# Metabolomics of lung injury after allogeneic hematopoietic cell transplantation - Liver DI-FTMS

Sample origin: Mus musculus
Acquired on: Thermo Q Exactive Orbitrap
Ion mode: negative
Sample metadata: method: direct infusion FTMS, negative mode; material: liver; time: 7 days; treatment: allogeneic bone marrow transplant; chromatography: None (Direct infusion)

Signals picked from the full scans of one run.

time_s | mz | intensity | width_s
322 | 250.976 | 1.2e5 | 38
322 | 811.606 | 1.2e5 | 27
322 | 924.751 | 1.2e5 | 32
322 | 857.510 | 1.1e5 | 22
322 | 874.730 | 1.0e5 | 32
322 | 930.781 | 1.0e5 | 27
322 | 678.487 | 9.9e4 | 70
322 | 883.766 | 9.9e4 | 43
322 | 681.497 | 9.8e4 | 124
322 | 639.517 | 9.5e4 | 232
322 | 876.737 | 9.5e4 | 54
322 | 874.738 | 8.6e4 | 22
322 | 835.613 | 8.6e4 | 70
322 | 873.727 | 8.4e4 | 22
322 | 846.580 | 8.4e4 | 32
322 | 831.574 | 8.3e4 | 70
322 | 814.517 | 8.2e4 | 75
322 | 929.773 | 8.0e4 | 22
327 | 795.543 | 1.5e6 | 113
327 | 216.082 | 8.1e5 | 27
327 | 793.536 | 6.0e5 | 102
327 | 900.753 | 4.5e5 | 43
327 | 898.746 | 3.7e5 | 70
327 | 897.734 | 3.6e5 | 43
327 | 896.731 | 3.5e5 | 43
327 | 904.767 | 3.4e5 | 43
327 | 818.549 | 3.4e5 | 118
327 | 892.718 | 2.6e5 | 27
327 | 894.733 | 2.6e5 | 43
327 | 893.721 | 2.5e5 | 27
327 | 918.733 | 2.4e5 | 27
327 | 855.601 | 2.2e5 | 221
327 | 908.781 | 2.2e5 | 38
327 | 877.595 | 2.0e5 | 59
327 | 808.596 | 1.9e5 | 54
327 | 920.749 | 1.9e5 | 43
327 | 875.588 | 1.8e5 | 70
327 | 876.591 | 1.8e5 | 54
327 | 909.784 | 1.8e5 | 27
327 | 904.757 | 1.8e5 | 54
327 | 916.717 | 1.8e5 | 38
327 | 768.533 | 1.7e5 | 38
327 | 894.724 | 1.6e5 | 285
327 | 920.335 | 1.4e5 | 215
327 | 904.340 | 1.4e5 | 54
327 | 891.723 | 1.4e5 | 22
327 | 810.602 | 1.4e5 | 65
327 | 920.730 | 1.4e5 | 48
327 | 916.726 | 1.4e5 | 32
327 | 853.502 | 1.3e5 | 22
327 | 878.751 | 1.3e5 | 38
327 | 915.723 | 1.2e5 | 54
327 | 877.748 | 1.2e5 | 38
327 | 881.761 | 1.2e5 | 22
327 | 876.744 | 1.2e5 | 32
327 | 907.519 | 1.2e5 | 22
327 | 920.742 | 1.1e5 | 92
327 | 926.762 | 1.1e5 | 48
327 | 912.793 | 1.1e5 | 32
327 | 812.609 | 1.1e5 | 221
327 | 926.769 | 1.1e5 | 22
327 | 924.759 | 1.1e5 | 27
327 | 880.605 | 1.1e5 | 291
327 | 875.734 | 1.1e5 | 65
327 | 913.707 | 1.0e5 | 27
327 | 858.513 | 1.0e5 | 22
327 | 848.651 | 9.4e4 | 22
327 | 891.719 | 8.2e4 | 75
333 | 878.523 | 1.4e5 | 22
372 | 766.541 | 1.0e6 | 108
372 | 770.536 | 6.0e5 | 141
372 | 771.539 | 5.7e5 | 189
372 | 765.519 | 5.1e5 | 189
372 | 769.533 | 5.1e5 | 189
372 | 767.526 | 4.6e5 | 189
372 | 772.543 | 4.5e5 | 189
372 | 773.546 | 4.2e5 | 189
372 | 766.523 | 4.1e5 | 194
372 | 868.564 | 4.0e5 | 65
372 | 762.509 | 3.6e5 | 194
372 | 1339.810 | 3.2e5 | 27
372 | 901.757 | 3.1e5 | 54
372 | 900.751 | 2.8e5 | 194
372 | 831.601 | 2.6e5 | 38
372 | 898.743 | 2.5e5 | 87
372 | 899.746 | 2.4e5 | 87
372 | 738.509 | 2.2e5 | 194
372 | 897.734 | 2.2e5 | 92
372 | 769.551 | 2.2e5 | 194
372 | 896.731 | 2.0e5 | 60
372 | 904.766 | 1.9e5 | 60
372 | 905.769 | 1.9e5 | 92
372 | 855.601 | 1.9e5 | 103
372 | 831.591 | 1.7e5 | 194
372 | 896.739 | 1.7e5 | 65
372 | 875.587 | 1.7e5 | 65
372 | 918.733 | 1.6e5 | 184
372 | 894.723 | 1.6e5 | 81
372 | 895.727 | 1.5e5 | 141
372 | 741.519 | 1.5e5 | 184
372 | 742.541 | 1.4e5 | 194
372 | 877.594 | 1.4e5 | 146
372 | 722.514 | 1.4e5 | 184
372 | 810.530 | 1.3e5 | 141
372 | 878.598 | 1.3e5 | 178
372 | 920.748 | 1.3e5 | 44
372 | 791.535 | 1.2e5 | 189
372 | 904.757 | 1.1e5 | 38
372 | 773.564 | 1.1e5 | 173
372 | 811.605 | 1.1e5 | 141
372 | 810.601 | 1.1e5 | 44
372 | 923.751 | 1.0e5 | 49
372 | 834.610 | 1.0e5 | 87
372 | 856.587 | 9.8e4 | 49
372 | 910.787 | 9.8e4 | 49
372 | 879.754 | 9.4e4 | 38
372 | 747.540 | 9.0e4 | 162
372 | 891.723 | 8.6e4 | 33
372 | 795.552 | 8.4e4 | 38
372 | 904.340 | 8.3e4 | 44
372 | 876.744 | 8.2e4 | 22
372 | 748.543 | 8.1e4 | 49
372 | 855.574 | 7.2e4 | 76
378 | 889.565 | 2.5e5 | 173
378 | 890.568 | 2.5e5 | 178
378 | 1485.801 | 1.6e5 | 167
378 | 894.715 | 1.1e5 | 54
378 | 746.536 | 1.0e5 | 173
378 | 775.571 | 9.3e4 | 184
378 | 1184.814 | 9.2e4 | 43
378 | 917.721 | 9.0e4 | 87
378 | 888.938 | 8.9e4 | 43
378 | 889.707 | 8.4e4 | 33
378 | 856.593 | 8.3e4 | 135
378 | 684.507 | 8.2e4 | 33
378 | 217.085 | 7.9e4 | 103
378 | 739.536 | 7.4e4 | 49
378 | 868.556 | 7.3e4 | 44
383 | 776.574 | 8.6e4 | 38
388 | 202.079 | 6.2e6 | 141
388 | 885.551 | 7.6e5 | 173
388 | 790.541 | 2.6e5 | 194
388 | 894.582 | 2.6e5 | 173
388 | 319.241 | 2.5e5 | 178
388 | 741.551 | 2.1e5 | 173
388 | 896.588 | 1.8e5 | 173
388 | 808.595 | 1.7e5 | 97
388 | 793.551 | 1.6e5 | 189
388 | 330.156 | 1.6e5 | 135
388 | 772.561 | 1.4e5 | 189
388 | 907.783 | 1.4e5 | 38
388 | 416.962 | 1.2e5 | 200
388 | 834.530 | 1.1e5 | 146
388 | 774.567 | 1.1e5 | 178
388 | 788.525 | 1.1e5 | 184
388 | 742.523 | 1.0e5 | 173
388 | 774.530 | 9.4e4 | 92
388 | 848.651 | 9.3e4 | 65
388 | 878.751 | 9.1e4 | 44
388 | 250.976 | 8.7e4 | 54
388 | 766.532 | 8.0e4 | 60
388 | 876.582 | 7.7e4 | 44
388 | 654.487 | 7.5e4 | 33
388 | 915.723 | 7.5e4 | 44
388 | 875.732 | 7.1e4 | 38
388 | 740.525 | 7.0e4 | 54
394 | 892.575 | 2.6e5 | 184
394 | 1284.810 | 2.0e5 | 86
399 | 1519.803 | 2.6e5 | 178
399 | 790.504 | 1.4e5 | 135
399 | 771.557 | 1.1e5 | 194
399 | 1385.807 | 9.8e4 | 113
399 | 865.504 | 8.5e4 | 97
399 | 638.523 | 7.6e4 | 48
399 | 1231.833 | 7.3e4 | 97
399 | 814.518 | 7.1e4 | 49
405 | 888.561 | 3.6e5 | 173
405 | 800.538 | 2.2e5 | 129
405 | 876.591 | 1.5e5 | 108
405 | 739.513 | 1.2e5 | 184
405 | 868.514 | 9.9e4 | 102
405 | 771.520 | 9.2e4 | 97
405 | 743.526 | 8.6e4 | 162
410 | 798.531 | 2.4e5 | 140
410 | 797.528 | 2.4e5 | 129
410 | 793.514 | 2.3e5 | 140
410 | 736.520 | 1.4e5 | 145
410 | 745.533 | 1.0e5 | 141
410 | 803.548 | 9.7e4 | 86
410 | 766.504 | 9.0e4 | 108
410 | 899.598 | 7.6e4 | 119
415 | 473.283 | 2.5e6 | 124
415 | 329.153 | 1.3e6 | 167
415 | 465.305 | 9.0e5 | 129
415 | 216.082 | 8.9e5 | 71
415 | 325.185 | 8.1e5 | 113
415 | 740.548 | 4.6e5 | 145
415 | 426.968 | 4.1e5 | 135
415 | 794.536 | 3.0e5 | 124
415 | 1353.816 | 2.3e5 | 172
415 | 895.585 | 2.1e5 | 151
415 | 291.210 | 1.9e5 | 167
415 | 786.853 | 1.8e5 | 172
415 | 265.148 | 1.5e5 | 113
415 | 311.169 | 1.4e5 | 102
415 | 1331.827 | 9.6e4 | 75
415 | 1454.701 | 9.4e4 | 43
415 | 291.200 | 8.3e4 | 38
415 | 792.520 | 8.1e4 | 75
415 | 755.537 | 8.1e4 | 97
415 | 1070.818 | 8.0e4 | 124
415 | 1487.813 | 7.9e4 | 81
415 | 823.524 | 7.5e4 | 48
415 | 757.544 | 7.4e4 | 38
415 | 777.540 | 6.9e4 | 48
421 | 220.147 | 2.8e5 | 141
426 | 1403.793 | 7.8e4 | 70
432 | 875.586 | 1.2e5 | 59
432 | 802.545 | 1.1e5 | 124
432 | 871.524 | 9.9e4 | 124
432 | 1268.730 | 8.0e4 | 92
437 | 1370.799 | 5.0e6 | 189
437 | 1570.787 | 3.0e6 | 183
437 | 1438.803 | 1.0e6 | 183
437 | 1518.799 | 9.0e5 | 172
437 | 1418.806 | 8.6e5 | 172
437 | 1502.783 | 5.8e5 | 189
437 | 1486.692 | 4.3e5 | 189
437 | 1186.828 | 4.2e5 | 178
437 | 1286.822 | 4.0e5 | 172
437 | 1384.804 | 3.8e5 | 135
437 | 868.564 | 3.5e5 | 38
437 | 891.571 | 3.2e5 | 173
437 | 1520.694 | 3.0e5 | 189
437 | 828.564 | 2.7e5 | 194
437 | 893.578 | 2.7e5 | 173
437 | 764.525 | 2.3e5 | 194
437 | 799.534 | 2.3e5 | 135
437 | 1550.790 | 2.0e5 | 135
437 | 715.614 | 1.9e5 | 183
437 | 1434.716 | 1.5e5 | 178
437 | 855.580 | 1.3e5 | 189
437 | 1490.800 | 1.3e5 | 178
437 | 1422.697 | 1.3e5 | 178
437 | 152.312 | 1.2e5 | 156
437 | 1454.702 | 1.0e5 | 113
437 | 1554.681 | 9.4e4 | 145
437 | 857.604 | 7.6e4 | 43
437 | 754.534 | 7.2e4 | 114
437 | 904.775 | 7.2e4 | 32
437 | 1350.792 | 6.6e4 | 32
442 | 1304.807 | 6.1e6 | 183
442 | 1204.813 | 5.4e6 | 183
442 | 1404.802 | 4.5e6 | 183
442 | 1470.793 | 4.3e6 | 183
442 | 1270.806 | 3.9e6 | 189
442 | 1238.816 | 3.6e6 | 183
442 | 1138.822 | 3.4e6 | 183
442 | 1504.795 | 2.5e6 | 102
442 | 1338.809 | 2.2e6 | 183
442 | 1436.792 | 2.2e6 | 189
442 | 1206.811 | 1.6e6 | 183
442 | 1104.820 | 1.4e6 | 178
442 | 1336.797 | 1.4e6 | 189
442 | 1170.812 | 1.0e6 | 183
442 | 1038.828 | 9.0e5 | 183
442 | 1252.820 | 8.2e5 | 172
442 | 1352.813 | 7.8e5 | 178
442 | 1452.807 | 7.3e5 | 178
442 | 1318.812 | 7.2e5 | 167
442 | 1584.791 | 6.9e5 | 172
442 | 1152.826 | 6.7e5 | 172
442 | 1552.801 | 6.3e5 | 178
442 | 1538.782 | 6.1e5 | 189
442 | 236.106 | 5.9e5 | 140
442 | 1052.832 | 5.4e5 | 167
442 | 1218.818 | 5.3e5 | 129
442 | 1086.834 | 4.6e5 | 172
442 | 1072.830 | 4.4e5 | 178
442 | 1106.817 | 4.1e5 | 183
442 | 952.838 | 3.9e5 | 167
442 | 1386.698 | 3.9e5 | 189
442 | 1420.700 | 3.8e5 | 189
442 | 1386.815 | 3.5e5 | 172
442 | 1118.824 | 3.4e5 | 124
442 | 886.847 | 3.2e5 | 172
442 | 1402.789 | 3.2e5 | 178
442 | 1236.804 | 3.1e5 | 183
442 | 1552.684 | 2.8e5 | 189
442 | 1486.809 | 2.6e5 | 172
442 | 1040.825 | 2.6e5 | 178
442 | 972.836 | 2.4e5 | 178
442 | 1241.816 | 2.3e5 | 183
442 | 1141.822 | 2.1e5 | 183
442 | 1452.690 | 2.1e5 | 189
442 | 796.524 | 1.9e5 | 135
442 | 1018.830 | 1.9e5 | 172
442 | 1324.814 | 1.7e5 | 183
442 | 795.521 | 1.7e5 | 135
442 | 1439.792 | 1.6e5 | 183
442 | 1576.720 | 1.5e5 | 189
442 | 1588.682 | 1.5e5 | 183
442 | 1488.689 | 1.4e5 | 189
442 | 1286.704 | 1.4e5 | 178
442 | 221.155 | 1.3e5 | 162
442 | 1334.722 | 1.3e5 | 183
442 | 1322.703 | 1.2e5 | 178
442 | 820.855 | 1.1e5 | 124
442 | 156.090 | 1.0e5 | 145
442 | 920.848 | 9.5e4 | 129
442 | 792.511 | 9.4e4 | 75
442 | 1566.699 | 8.9e4 | 124
442 | 163.422 | 8.9e4 | 140
442 | 751.524 | 7.8e4 | 70
442 | 1368.724 | 7.8e4 | 75
442 | 869.517 | 7.2e4 | 43
442 | 1544.715 | 6.6e4 | 38
448 | 293.176 | 1.3e6 | 167
448 | 986.840 | 4.3e5 | 172
448 | 331.150 | 3.2e5 | 145
448 | 852.845 | 1.4e5 | 145
448 | 410.222 | 1.1e5 | 135
448 | 1290.812 | 9.9e4 | 162
448 | 1174.821 | 8.6e4 | 97
448 | 756.541 | 7.3e4 | 32
453 | 974.834 | 7.1e4 | 43
453 | 880.757 | 6.7e4 | 38
458 | 216.082 | 8.9e5 | 38
458 | 1441.804 | 8.5e4 | 118
469 | 1586.686 | 3.9e5 | 189
469 | 1320.706 | 3.5e5 | 189
469 | 1337.801 | 3.4e5 | 183
469 | 1542.718 | 2.2e5 | 189
469 | 1476.727 | 1.7e5 | 183
469 | 1074.827 | 1.4e5 | 156
469 | 1540.794 | 1.2e5 | 162
469 | 1556.791 | 6.9e4 | 92
475 | 1536.785 | 2.4e6 | 189
475 | 1405.805 | 1.1e6 | 183
475 | 1240.813 | 1.1e6 | 178
475 | 1205.817 | 1.1e6 | 183
475 | 1140.819 | 1.0e6 | 183
475 | 216.082 | 8.5e5 | 70
475 | 1139.825 | 7.5e5 | 178
475 | 1437.795 | 5.6e5 | 189
475 | 1484.798 | 5.3e5 | 172
475 | 1105.823 | 2.8e5 | 183
475 | 1503.787 | 1.8e5 | 183
475 | 1442.725 | 1.6e5 | 189
475 | 1039.832 | 1.6e5 | 183
475 | 1500.708 | 1.4e5 | 178
475 | 1376.733 | 1.4e5 | 183
475 | 1400.714 | 1.4e5 | 183
475 | 1487.695 | 1.3e5 | 172
475 | 1224.820 | 1.3e5 | 178
475 | 1568.775 | 1.3e5 | 172
475 | 1004.826 | 1.2e5 | 151
475 | 1219.821 | 1.2e5 | 162
475 | 1258.822 | 1.2e5 | 162
475 | 1508.716 | 1.1e5 | 172
475 | 1524.801 | 1.1e5 | 156
475 | 1421.704 | 1.0e5 | 167
475 | 1158.828 | 9.7e4 | 156
475 | 1342.731 | 9.3e4 | 124
475 | 1237.807 | 9.0e4 | 92
475 | 1553.687 | 8.3e4 | 70
475 | 1234.729 | 7.8e4 | 27
485 | 876.590 | 1.2e5 | 22
485 | 1510.692 | 8.3e4 | 113
491 | 766.541 | 7.3e5 | 86
491 | 1539.785 | 1.8e5 | 189
491 | 1358.816 | 7.5e4 | 113
491 | 776.574 | 6.6e4 | 43
496 | 1354.708 | 1.6e5 | 183
496 | 1254.715 | 1.5e5 | 183
496 | 1390.805 | 1.4e5 | 183
496 | 1534.710 | 1.2e5 | 162
496 | 1276.739 | 7.9e4 | 140
507 | 856.602 | 1.1e5 | 97
507 | 1576.684 | 6.9e4 | 92
512 | 633.497 | 1.2e5 | 189
518 | 220.179 | 2.4e5 | 81
518 | 1590.793 | 1.1e5 | 167
518 | 1587.689 | 1.0e5 | 178
518 | 1410.699 | 9.4e4 | 162
523 | 770.536 | 4.1e5 | 48
523 | 1220.713 | 1.2e5 | 178
523 | 1550.790 | 1.1e5 | 32
523 | 738.583 | 9.0e4 | 151
523 | 1352.696 | 7.4e4 | 113
528 | 831.599 | 2.6e5 | 54
528 | 1424.808 | 1.4e5 | 178
528 | 831.582 | 1.0e5 | 189
534 | 235.171 | 1.5e5 | 183
539 | 901.747 | 2.1e5 | 189
539 | 635.504 | 1.5e5 | 194
539 | 908.779 | 1.5e5 | 189
545 | 219.176 | 2.5e6 | 113
545 | 799.556 | 1.5e6 | 194
545 | 800.560 | 1.5e6 | 194
